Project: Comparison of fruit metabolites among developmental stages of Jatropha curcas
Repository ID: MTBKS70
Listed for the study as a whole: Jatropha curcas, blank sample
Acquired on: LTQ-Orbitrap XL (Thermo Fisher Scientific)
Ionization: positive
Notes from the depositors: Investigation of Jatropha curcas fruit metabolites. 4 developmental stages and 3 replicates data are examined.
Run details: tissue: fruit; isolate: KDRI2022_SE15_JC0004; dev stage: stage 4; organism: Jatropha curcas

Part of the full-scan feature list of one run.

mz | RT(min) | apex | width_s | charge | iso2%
282.222 | 53.24 | 7.0e4 | 17 | 1 | -
352.322 | 53.43 | 1.1e5 | 21 | 1 | -
378.043 | 53.59 | 8.0e4 | 28 | - | -
686.639 | 53.59 | 5.3e4 | 352 | - | -
235.176 | 53.72 | 1.2e5 | 22 | - | -
102.092 | 53.75 | 2.5e5 | 84 | - | -
308.001 | 53.75 | 2.2e5 | 528 | - | -
235.192 | 53.78 | 5.2e4 | 65 | 1 | -
427.379 | 53.78 | 4.5e4 | 26 | 1 | -
235.185 | 53.97 | 1.5e5 | 52 | - | -
376.047 | 54.00 | 4.4e4 | 52 | - | -
235.171 | 54.18 | 4.6e4 | 62 | - | -
378.043 | 54.26 | 7.7e4 | 50 | 1 | -
235.175 | 54.41 | 1.2e5 | 19 | - | -
309.998 | 54.44 | 2.3e5 | 403 | - | -
235.175 | 54.70 | 1.2e5 | 19 | - | -
235.176 | 55.02 | 9.7e4 | 37 | - | -
365.269 | 55.05 | 9.7e4 | 18 | 1 | -
235.175 | 55.17 | 1.1e5 | 53 | - | -
235.187 | 55.17 | 9.1e4 | 24 | 1 | -
102.092 | 55.32 | 2.3e5 | 63 | - | -
235.192 | 55.73 | 4.2e4 | 44 | - | -
1121.644 | 55.76 | 5.1e4 | 145 | - | -
235.185 | 55.84 | 1.4e5 | 47 | - | -
102.092 | 56.10 | 2.4e5 | 27 | - | -
256.264 | 56.20 | 4.1e5 | 24 | 1 | 2
235.176 | 56.20 | 1.4e5 | 47 | - | -
376.030 | 56.20 | 5.7e4 | 27 | - | -
376.028 | 56.20 | 4.4e4 | 74 | - | -
235.185 | 56.23 | 1.4e5 | 32 | 1 | -
235.175 | 56.38 | 1.3e5 | 43 | - | -
376.046 | 56.44 | 4.9e4 | 23 | - | -
236.178 | 56.47 | 8.6e4 | 418 | - | -
235.170 | 56.50 | 4.3e4 | 64 | - | -
171.150 | 56.53 | 1.4e5 | 73 | - | -
663.455 | 56.68 | 1.2e5 | 34 | 1 | -
378.045 | 56.70 | 8.1e4 | 18 | - | -
376.048 | 56.70 | 4.5e4 | 21 | - | -
235.186 | 56.76 | 1.0e5 | 16 | - | -
621.272 | 56.85 | 1.5e5 | 7 | - | -
764.538 | 56.88 | 4.8e5 | 11 | - | -
104.107 | 56.91 | 3.4e5 | 7 | - | -
146.980 | 56.91 | 3.3e5 | 7 | - | -
